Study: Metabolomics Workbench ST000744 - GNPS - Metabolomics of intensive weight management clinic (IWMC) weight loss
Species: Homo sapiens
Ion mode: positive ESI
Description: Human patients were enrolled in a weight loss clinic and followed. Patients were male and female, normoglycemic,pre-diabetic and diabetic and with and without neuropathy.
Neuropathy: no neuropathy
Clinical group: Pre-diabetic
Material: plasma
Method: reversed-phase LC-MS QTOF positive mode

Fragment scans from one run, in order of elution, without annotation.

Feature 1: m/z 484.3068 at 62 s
484.3090  33.2; 467.3690  100.0; 467.3172  3.7; 449.3639  48.1; 431.3512  67.3; 421.3722  7.2; 413.3464  31.6; 403.3590  42.1; 397.1974  3.4; 395.3346  5.0; 389.3439  7.8; 385.3504  5.9; 371.3289  3.8; 327.2024  8.0; 317.2471  3.0; 177.1131  3.3; 133.0854  4.4; 88.1124  12.5

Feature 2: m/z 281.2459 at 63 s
281.2481  22.4; 263.2396  7.2; 245.2234  3.7; 207.0924  17.2; 206.0876  8.0; 205.0862  3.5; 175.1469  3.0; 151.0273  100.0; 150.0252  79.6; 149.0218  49.9; 135.0796  5.0; 133.0648  3.8; 123.0351  3.5; 122.0322  3.6; 121.0281  3.1; 107.0814  2.7; 81.0694  2.3; 57.0717  3.8

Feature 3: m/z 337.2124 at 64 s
337.2134  100.0; 279.0920  4.3; 214.9579  1.8; 187.1104  4.5; 159.1159  1.7; 144.0898  1.3; 133.0647  8.5; 119.0867  1.9; 59.0622  53.7

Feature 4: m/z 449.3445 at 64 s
449.3428  100.0; 431.3524  23.9; 431.3242  6.9; 431.2897  2.6; 413.3561  5.1; 413.3366  11.4; 403.3583  9.3; 403.2860  2.5; 393.0766  9.2; 389.3643  5.0; 351.0988  7.1; 315.0992  4.5; 287.2346  3.6; 271.2032  2.8; 257.2302  2.7; 133.0638  2.7; 111.0985  3.6; 59.0627  10.3

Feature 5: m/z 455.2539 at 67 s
455.2509  100.0; 438.3576  1.2; 437.3512  1.9; 437.3008  0.9; 420.3307  2.4; 419.3514  1.8; 419.3308  0.8; 401.3418  1.8; 401.3109  0.9; 395.3463  0.9; 395.1767  0.7; 59.0622  34.1

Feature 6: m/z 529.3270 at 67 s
529.3309  100.0; 512.3984  16.6; 511.3548  1.1; 494.3964  9.1; 476.3898  4.2; 470.2281  4.7; 469.1866  4.0; 458.3746  2.2; 456.2968  1.1; 400.1428  1.5; 372.2270  3.4; 371.2325  1.7; 177.1100  1.8; 135.1172  1.1; 134.0877  1.0; 133.0893  2.5; 89.0581  1.1; 59.0615  3.3

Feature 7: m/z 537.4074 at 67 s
537.4143  100.0; 520.4114  14.6; 520.2383  48.6; 519.4058  41.4; 502.3983  43.4; 501.3979  27.5; 484.3873  10.5; 483.3824  13.4; 466.3756  7.1; 465.3707  6.6; 450.1513  4.0; 405.3035  4.4; 403.3621  4.0; 394.0856  4.2; 389.3369  7.7; 355.2590  4.1; 343.2621  4.7; 277.2178  5.9

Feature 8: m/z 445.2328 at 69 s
445.2365  100.0; 428.3536  2.1; 428.2260  4.7; 427.3515  1.6; 427.3151  2.1; 410.3421  2.6; 409.2963  4.6; 396.3269  1.5; 391.3020  0.5; 385.1961  2.0; 325.2137  0.9; 301.1407  1.3; 282.2560  1.3; 229.1543  1.5; 133.1095  0.9; 59.0617  21.0

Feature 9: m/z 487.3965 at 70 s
487.4008  49.3; 470.4086  33.5; 470.3885  30.0; 470.2786  13.0; 452.3718  33.2; 434.3741  68.0; 416.3630  47.1; 416.3401  19.3; 406.3820  30.3; 406.3673  24.2; 398.3596  16.8; 299.2562  29.9; 281.2451  100.0; 245.2224  27.3; 153.1258  24.2; 89.1165  11.9; 88.1142  19.7; 59.0621  14.1

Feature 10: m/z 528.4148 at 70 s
528.4172  100.0; 511.3943  55.9; 510.2832  4.2; 493.3902  45.7; 475.3847  23.3; 467.9705  4.0; 457.3720  7.2; 447.3943  3.5; 439.3653  6.9; 415.2167  3.0; 387.2751  12.1; 386.2823  4.8; 385.2678  3.7; 351.2512  3.7; 349.2993  7.6; 345.2798  3.1; 295.2207  4.6; 177.1072  4.0

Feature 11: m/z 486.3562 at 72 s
486.3602  100.0; 469.3960  12.8; 469.3748  26.5; 451.3757  27.7; 451.3470  5.2; 451.3173  4.0; 433.3663  72.9; 423.3759  5.9; 415.3568  50.9; 405.3985  3.5; 405.3694  21.7; 397.3492  12.3; 391.3583  7.2; 335.1887  3.5; 283.1800  4.0; 135.0796  5.7; 119.0868  4.3; 88.1125  26.0

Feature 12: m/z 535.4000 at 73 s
535.3960  100.0; 533.7181  1.0; 518.3956  5.9; 517.3988  2.3; 517.3704  2.8; 500.3818  8.3; 499.3952  1.2; 494.3281  2.2; 482.3669  3.4; 477.1932  0.9; 475.3358  0.9; 475.2343  0.9; 464.3550  2.3; 453.1792  3.1; 433.1139  3.1; 404.2844  0.9; 339.2499  20.2; 319.2304  1.6

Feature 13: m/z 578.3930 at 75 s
578.3941  18.1; 520.3417  100.0; 502.3321  5.0; 184.0735  13.9

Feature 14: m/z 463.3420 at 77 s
463.3375  100.0; 446.3426  26.4; 446.2803  6.7; 445.3701  6.3; 445.3373  8.1; 428.3094  5.1; 427.3051  2.9; 376.2602  4.8; 370.7362  10.7; 362.2247  5.4; 301.1392  3.1; 239.1653  3.3; 224.1756  6.6; 223.1722  7.1; 221.1547  5.9; 177.1104  5.6; 164.1575  3.6; 59.0626  3.7

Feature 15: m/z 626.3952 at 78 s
626.3943  14.8; 609.4743  3.3; 591.4621  3.9; 573.4516  3.5; 568.3399  100.0; 566.3148  3.0; 184.0732  7.2; 104.1068  2.1

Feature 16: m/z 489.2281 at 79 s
489.2295  100.0; 472.3624  2.6; 472.3422  2.4; 472.2796  8.7; 471.3698  0.9; 471.3490  2.6; 454.2382  0.8; 453.3532  0.9; 435.3224  1.0; 431.1740  2.6; 418.3877  1.7; 416.2335  1.7; 416.2113  6.2; 249.1167  1.1; 135.0800  0.8; 120.0882  2.0; 119.0843  2.8; 59.0624  23.7

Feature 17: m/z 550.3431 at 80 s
550.3490  100.0; 542.3179  4.4; 533.3849  8.1; 533.2562  66.8; 515.4287  2.3; 515.3807  2.3; 515.2379  5.0; 509.1927  4.0; 507.2564  3.1; 507.2345  3.4; 491.2749  22.8; 477.2052  2.2; 413.1631  5.7; 272.2599  2.6; 265.1077  6.6; 184.0746  2.0; 119.0852  19.1; 104.1045  3.6

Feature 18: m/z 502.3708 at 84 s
502.3690  43.1; 485.3527  25.2; 485.2931  8.2; 484.2838  58.0; 443.2735  4.4; 441.2455  3.4; 361.2743  100.0; 359.2070  8.1; 330.2812  11.6; 291.2329  3.8; 287.2377  7.1; 269.2276  5.5; 216.0620  3.4; 203.1776  4.6; 189.1605  3.1; 133.0982  3.1; 119.0851  3.6; 88.1139  3.1

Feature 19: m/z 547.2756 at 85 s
547.2814  88.4; 530.3763  25.4; 529.3486  20.3; 404.2415  3.2; 185.0760  26.6; 184.0734  100.0; 124.9993  3.2; 119.0843  3.7; 104.1073  6.2; 59.0623  9.5

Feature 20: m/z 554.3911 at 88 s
554.3966  21.3; 537.4168  3.5; 519.4054  4.4; 496.3422  100.0; 478.3307  4.5; 184.0737  24.0

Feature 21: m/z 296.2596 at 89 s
296.2590  6.4; 279.1596  21.7; 205.0860  19.5; 149.0234  100.0; 121.0290  3.4

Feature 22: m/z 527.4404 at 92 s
527.4415  100.0; 525.6666  1.1; 520.3199  1.5; 510.3696  1.1; 509.3991  1.5; 509.3482  2.6; 492.3907  2.9; 491.3030  1.4; 486.2962  1.1; 474.3699  1.4; 469.3342  1.1; 467.1931  1.0; 467.1489  1.4; 459.2367  1.4; 386.2768  2.5; 184.0758  2.5; 104.1065  2.4; 59.0622  20.2

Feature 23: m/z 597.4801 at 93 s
597.4760  100.0; 579.4402  1.6; 544.4700  1.5; 535.3146  1.9; 535.2911  4.1; 518.3396  1.7; 497.3427  4.1; 496.3583  11.9; 496.3356  29.0; 479.2595  4.1; 478.3346  2.1; 319.2321  2.9; 319.2194  1.6; 319.1172  3.5; 301.1450  1.8; 184.0755  6.1; 104.1057  2.1; 59.0629  9.7

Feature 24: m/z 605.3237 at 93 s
605.3191  88.8; 547.3591  100.0; 546.3541  12.1; 545.3232  3.7; 529.3428  5.7; 184.0719  5.4; 59.0623  2.7

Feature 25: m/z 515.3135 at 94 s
515.3126  100.0; 485.7731  4.1; 480.3997  1.3; 478.3300  14.1; 478.2654  3.8; 476.7762  1.3; 475.2268  1.3; 444.3973  2.1; 431.1853  1.9; 330.2136  1.7; 329.2135  1.7; 316.9543  1.3; 313.2733  4.0; 240.0947  1.3; 199.1729  1.5; 184.0737  1.5; 162.9471  2.2; 104.1079  8.4

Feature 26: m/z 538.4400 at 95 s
521.4226  99.6; 503.4127  100.0; 502.3903  7.3; 485.3983  25.5; 479.2373  7.5; 478.2283  5.3; 467.4117  5.2; 467.3878  19.9; 457.4060  3.7; 407.3149  8.2; 393.3068  10.1; 391.3517  10.2; 389.2974  4.1; 387.3318  5.4; 371.2870  4.8; 343.2610  6.6; 279.2301  6.1; 277.2105  3.8

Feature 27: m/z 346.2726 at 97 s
346.2747  100.0; 329.0059  11.6; 328.0040  2.9; 311.2726  2.6; 311.2178  3.4; 302.0341  9.1; 286.1760  2.9; 286.0161  5.4; 284.0283  3.1; 258.0389  3.4; 253.0022  6.2; 242.0016  3.0; 214.0629  2.5; 214.0449  3.3; 194.0145  2.4; 174.9935  3.5; 147.1130  3.0; 98.9859  6.9

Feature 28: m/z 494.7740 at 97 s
477.3895  72.5; 477.3699  12.1; 477.3473  40.3; 477.2178  32.2; 476.3702  40.2; 458.3833  11.8; 458.3652  31.6; 435.1791  23.1; 423.3674  30.4; 375.1836  100.0; 375.1593  28.6; 344.2718  27.4; 229.0006  39.1; 184.0751  47.5; 184.0641  15.0; 133.0983  25.5; 125.0913  16.5; 88.1098  36.4

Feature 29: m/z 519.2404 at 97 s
460.2534  100.0; 459.2495  19.7; 314.2783  7.3; 313.2762  2.4; 146.9813  4.4; 105.1105  2.9; 104.1075  10.0

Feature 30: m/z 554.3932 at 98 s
554.3947  15.0; 496.3408  100.0; 478.3300  8.0; 184.0730  11.5; 104.1075  2.7

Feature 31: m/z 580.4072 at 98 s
580.4052  21.7; 522.3558  100.0; 504.3482  5.3; 302.1451  5.1; 301.1413  5.5; 184.0729  18.9

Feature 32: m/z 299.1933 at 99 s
299.1978  100.0; 282.2775  0.8; 281.2519  2.7; 281.1190  0.8; 257.9645  0.9; 245.2424  0.9; 243.0634  6.4; 209.0682  0.7; 207.1777  1.2; 198.1203  0.9; 187.0007  13.6; 153.0105  1.1; 152.0297  1.0; 151.0258  1.0; 130.9380  10.2; 96.9522  2.0; 95.0870  0.8; 59.0641  0.8

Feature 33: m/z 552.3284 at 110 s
552.3262  100.0; 535.4033  32.3; 535.3039  4.9; 535.2784  4.9; 517.3964  28.5; 509.2662  6.0; 499.3814  12.6; 494.2586  11.2; 494.2338  9.4; 492.1548  16.5; 481.3607  18.0; 476.2497  7.5; 235.1454  4.9; 205.0892  6.1; 184.0724  5.7; 119.0821  5.8; 88.1109  21.3; 59.0600  5.0

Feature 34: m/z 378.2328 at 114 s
378.2356  22.6; 361.1913  2.2; 337.1722  2.5; 320.2105  2.5; 320.1986  3.9; 319.1937  100.0; 100.1108  6.2

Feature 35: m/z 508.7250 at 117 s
491.3800  40.1; 491.3445  17.8; 473.3707  13.1; 473.3538  13.1; 453.1257  100.0; 453.1045  32.1; 413.3440  16.4; 397.0701  24.1; 378.0976  11.7; 367.2859  11.6; 251.1996  22.3; 249.1826  9.5; 223.0477  69.1; 215.1838  8.8; 184.0690  35.5; 159.0745  7.6; 124.9950  9.0; 104.1081  45.0

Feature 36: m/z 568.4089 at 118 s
568.4101  15.4; 510.3569  100.0; 492.3455  6.5; 184.0729  11.5; 104.1070  2.1

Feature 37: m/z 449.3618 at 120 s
449.3594  100.0; 433.1535  14.3; 431.3528  26.0; 413.3746  1.7; 413.3443  14.8; 403.3591  15.0; 393.0911  1.4; 389.3456  6.1; 389.2076  6.4; 319.2633  5.5; 301.2543  2.7; 297.2371  2.0; 279.2281  2.9; 277.2185  1.5; 275.2866  2.1; 171.1474  1.5; 88.1151  1.4; 59.0631  7.1

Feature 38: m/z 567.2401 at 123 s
567.2397  100.0; 550.4875  0.9; 550.4663  0.9; 549.4521  4.6; 549.4137  0.9; 532.4503  3.7; 531.4634  1.6; 526.2378  5.3; 509.3934  2.0; 509.3680  3.2; 507.3416  1.0; 507.2922  2.6; 447.2890  1.1; 402.7464  1.0; 391.3703  2.3; 377.3306  1.0; 319.1996  2.5; 59.0616  11.2

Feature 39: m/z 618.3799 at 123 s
618.3808  100.0; 616.4071  1.1; 531.2751  2.9; 119.0840  0.8; 88.1127  27.9

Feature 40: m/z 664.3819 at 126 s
664.3890  100.0; 647.4115  3.8; 647.3626  83.3; 591.2880  4.2; 573.2796  3.9; 535.2580  3.2; 535.2306  11.1; 527.3025  5.0; 517.2394  3.5; 517.2183  9.9; 399.1793  2.3; 295.1232  5.5; 265.1096  2.6; 259.1698  3.7; 219.1724  2.7; 184.0697  3.7; 115.0870  2.2; 105.0701  4.4

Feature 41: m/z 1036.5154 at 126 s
1036.5128  47.7; 548.3011  47.8; 547.2733  3.0; 531.2758  100.0; 411.1827  3.1; 397.2026  5.6; 307.1165  2.1; 119.0858  3.5

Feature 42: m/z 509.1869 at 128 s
509.1893  100.0; 492.2295  18.0; 491.2158  1.6; 453.1192  10.9; 436.1626  5.7; 435.1592  3.6; 397.0553  2.4; 380.0997  7.6; 379.0959  6.0; 335.1823  2.7; 324.0428  2.1; 323.0396  2.0; 321.0262  3.1; 279.1124  2.8; 241.0659  1.4; 223.0529  6.1; 184.0766  1.5; 104.1080  3.8

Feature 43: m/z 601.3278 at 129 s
601.3285  100.0; 599.4194  0.5; 583.5021  1.2; 583.3769  1.9; 533.2906  1.5; 416.2662  0.6; 345.2108  3.0; 71.0623  13.2

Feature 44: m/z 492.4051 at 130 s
475.3806  100.0; 475.2995  6.8; 457.3638  30.3; 439.3573  24.6; 433.2737  11.8; 421.3426  4.5; 419.2390  5.1; 380.0925  5.3; 363.2510  3.4; 363.1743  7.1; 251.2004  61.8; 240.1637  3.0; 239.1580  5.2; 223.1671  13.2; 215.1816  3.9; 211.1271  4.1; 205.1599  4.9; 181.1234  3.4

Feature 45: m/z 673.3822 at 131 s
671.3946  8.2; 656.5057  19.8; 637.4421  9.5; 613.4467  5.1; 613.4085  9.3; 553.4451  11.6; 460.2843  100.0; 459.2807  74.0; 416.2594  6.6; 221.1369  6.1; 178.1133  5.9; 177.1110  18.6; 143.1528  8.8; 143.1174  14.1; 134.0889  6.1; 133.0855  29.0; 89.0602  12.0

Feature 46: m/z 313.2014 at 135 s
295.1938  100.0; 239.0754  2.0; 205.0860  6.8; 149.0235  20.2; 91.0548  19.7

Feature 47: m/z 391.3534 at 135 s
391.3568  50.3; 279.1567  8.6; 261.1509  2.8; 167.0335  11.7; 149.0224  100.0; 121.0268  2.0; 113.1312  3.2; 71.0854  2.6; 59.0620  14.1; 57.0742  2.3

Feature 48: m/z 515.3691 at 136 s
515.3710  100.0; 498.4208  2.2; 480.4027  0.6; 479.3237  1.2; 462.3959  0.9; 455.3159  0.7; 455.2979  0.8; 455.1804  0.7; 452.4224  0.8; 444.3905  0.9; 434.4083  2.1; 411.1728  1.9; 291.1913  6.9; 273.1829  11.0; 265.1778  14.9; 247.1686  11.8; 237.1483  0.7

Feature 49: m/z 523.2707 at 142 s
523.2727  100.0; 506.3573  4.1; 505.4266  24.2; 505.3484  1.9; 487.4147  7.0; 469.4030  5.7; 463.3049  2.0; 463.2214  5.3; 459.4157  1.3; 403.2143  14.4; 389.3450  1.0; 345.2798  1.3; 331.1465  1.8; 327.2043  1.3; 237.1854  1.0; 235.1481  1.8; 184.0729  4.7; 59.0622  10.0

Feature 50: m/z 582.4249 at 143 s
582.4273  14.4; 524.3723  100.0; 506.3628  7.5; 184.0731  10.3; 104.1065  2.1

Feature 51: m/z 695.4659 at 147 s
695.4645  65.9; 677.4337  2.6; 664.2776  4.2; 661.2188  3.4; 635.4544  28.8; 635.3938  3.8; 635.2439  4.3; 605.1892  3.9; 580.5408  69.0; 562.3162  3.7; 554.8389  12.6; 554.3379  100.0; 552.5761  2.4; 546.3594  2.9; 262.0789  3.3; 203.0109  3.0; 104.1068  7.3; 59.0624  13.4

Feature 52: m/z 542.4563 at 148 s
542.4547  100.0; 525.4463  28.7; 524.4561  3.0; 507.4505  12.5; 507.4271  5.5; 507.3505  4.2; 489.4289  16.4; 483.2473  15.2; 481.2141  6.9; 471.4453  2.9; 471.4210  15.0; 461.4454  3.4; 405.3678  4.0; 329.2145  12.6; 328.2034  11.0; 327.2015  3.1; 178.1106  2.7; 133.0910  3.3

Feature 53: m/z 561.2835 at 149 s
561.2870  100.0; 559.5287  1.1; 543.4660  2.7; 543.4235  1.7; 502.2907  1.1; 441.1697  4.5; 281.1754  0.8; 59.0622  6.1

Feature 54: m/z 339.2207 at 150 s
339.2162  10.8; 321.2769  4.3; 321.2121  100.0; 98.9755  2.3

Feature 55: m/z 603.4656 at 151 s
603.4702  100.0; 585.5019  3.7; 567.4988  2.3; 339.2185  3.2; 323.2772  2.5; 321.2105  97.6

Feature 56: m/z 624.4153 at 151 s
624.4188  100.0; 607.5176  2.1; 607.4971  5.5; 607.4787  5.7; 607.4554  1.4; 606.4560  1.4; 589.4947  8.4; 589.4623  6.3; 571.4728  4.5; 564.3058  2.7; 562.3326  2.7; 417.3848  2.3; 291.1962  1.5; 279.2368  1.9; 184.0718  3.1; 149.0245  1.4; 59.0887  1.8; 59.0626  10.8

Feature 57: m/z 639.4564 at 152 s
639.4575  51.3; 622.3187  7.9; 583.2496  100.0; 582.2464  25.9; 527.1859  21.0; 526.1833  11.4; 471.1194  3.6; 395.0948  4.3; 394.0919  2.9; 393.0885  2.9; 361.2358  2.2; 359.2209  2.3; 339.0288  2.6; 338.0245  3.7; 337.0226  3.8

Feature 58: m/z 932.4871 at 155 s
932.4860  14.6; 654.3342  53.5; 637.3062  100.0; 581.2402  11.5

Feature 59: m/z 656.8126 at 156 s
656.8087  35.4; 654.3315  14.4; 648.3100  2.0; 648.2888  2.0; 640.3152  35.4; 639.3143  100.0; 638.3144  5.7; 637.3067  77.6; 584.2501  6.1; 583.2496  37.6; 582.2483  9.6; 581.2419  28.4; 527.1905  7.4; 526.1835  4.8; 525.1825  6.9; 393.0868  2.3; 337.0245  3.0

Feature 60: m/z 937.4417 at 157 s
937.4453  100.0; 659.2899  91.4; 301.1419  37.3

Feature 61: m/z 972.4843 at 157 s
972.4852  29.4; 655.3389  4.8; 654.3352  37.0; 638.3108  17.1; 637.3069  100.0; 582.2476  2.1; 581.2455  15.2; 525.1833  2.2

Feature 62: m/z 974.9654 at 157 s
974.9603  83.7; 966.4502  4.0; 660.2891  10.1; 659.2891  71.9; 655.3383  4.1; 654.3325  23.2; 640.3088  2.2; 639.3162  3.7; 638.3040  17.7; 637.3074  100.0; 581.2434  16.0; 525.1776  2.2

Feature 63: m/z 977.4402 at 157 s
977.4393  98.4; 660.2894  12.2; 659.2887  100.0; 638.3162  2.6

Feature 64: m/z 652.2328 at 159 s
650.3035  2.2; 644.3233  2.8; 643.3145  2.7; 637.2975  2.7; 635.4930  2.2; 635.3847  3.5; 635.2922  100.0; 634.4634  2.2; 592.4869  3.0; 579.2311  3.5; 361.1686  2.0; 184.0720  9.3

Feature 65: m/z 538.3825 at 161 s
538.3831  100.0; 521.4292  6.2; 521.4075  2.2; 521.3274  14.3; 520.3837  4.5; 503.4156  4.0; 503.3893  0.8; 485.4078  1.0; 467.3957  1.2; 457.3989  1.0; 401.2246  0.9; 387.2523  1.2; 349.3115  1.0; 258.1087  0.9; 184.0731  15.2; 124.9986  0.9; 119.0841  6.2; 104.1070  1.5

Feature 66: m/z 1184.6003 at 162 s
1184.6042  77.1; 654.3350  9.8; 637.3064  21.0; 581.2443  2.0; 548.3049  7.9; 531.2759  100.0; 411.1837  2.4; 397.2026  4.9; 119.0852  2.1

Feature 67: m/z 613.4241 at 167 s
613.4244  100.0; 596.4953  26.2; 595.4700  1.5; 578.4895  29.8; 560.4752  8.8; 553.2587  3.1; 484.2471  1.7; 406.3765  4.4; 405.3721  2.0; 392.3622  2.8; 335.1274  4.3; 316.2560  3.5; 315.2486  2.9; 298.2467  3.2; 297.2466  2.5; 280.2364  8.4; 279.2334  7.8; 219.1742  6.2

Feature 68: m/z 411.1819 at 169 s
394.3452  20.7; 394.3025  27.5; 393.3362  27.5; 393.3238  13.8; 376.3324  67.2; 355.2159  13.1; 301.1435  18.0; 261.0434  22.4; 149.1274  4.2; 133.1415  20.0; 133.1301  8.0; 133.0643  100.0; 132.1357  45.2; 125.1348  11.6; 59.0612  73.3

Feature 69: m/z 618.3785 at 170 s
618.3748  100.0; 616.5188  1.8; 558.3557  2.2; 531.2813  4.7; 531.2589  1.5; 455.3455  1.4; 397.2138  1.1; 340.2548  3.0; 339.2511  2.5; 338.2467  3.3; 337.2392  4.0; 88.1127  23.7

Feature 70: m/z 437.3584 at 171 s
437.3605  100.0; 420.3624  1.2; 420.2625  1.3; 419.3573  1.4; 402.3553  1.0; 401.3338  2.2; 395.1458  2.7; 378.1227  2.3; 377.2184  1.9; 377.1279  40.3; 336.2399  1.1; 336.2282  1.8; 261.0436  12.1; 256.9622  1.2; 235.0620  1.9; 217.0518  6.4; 113.0239  1.5; 59.0626  2.0

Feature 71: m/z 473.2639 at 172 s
473.2659  100.0; 456.4092  0.8; 438.9458  1.7; 438.3944  0.6; 429.3703  0.8; 413.2520  0.9; 178.1707  0.8; 88.1128  1.1; 59.0622  14.4

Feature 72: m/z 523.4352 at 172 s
523.4423  100.0; 506.4282  27.1; 505.4279  60.6; 488.4437  3.7; 488.4183  11.6; 487.4148  23.4; 470.4066  10.9; 469.3994  12.8; 459.4275  6.0; 452.3776  2.3; 445.3933  3.5; 405.3330  3.6; 391.3709  4.7; 279.2244  3.7; 265.2210  8.2; 187.1471  2.1; 184.0752  2.4; 95.0829  2.0

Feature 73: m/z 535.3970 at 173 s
526.8898  100.0; 518.4254  60.4; 518.2499  18.9; 517.4641  25.5; 517.4247  22.7; 517.3980  24.5; 517.3495  23.6; 500.4004  22.3; 499.4709  18.5; 499.4527  22.3; 406.2446  15.0; 313.3027  19.8; 279.2300  13.9; 277.2132  13.8; 256.9665  16.0; 177.1094  14.4; 133.0874  17.2; 89.0590  34.8

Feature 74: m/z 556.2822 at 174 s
556.2768  13.5; 539.2579  100.0; 483.1963  7.7; 357.0677  2.3; 253.1219  2.4; 231.0796  4.8; 175.0152  4.3; 159.0784  13.5
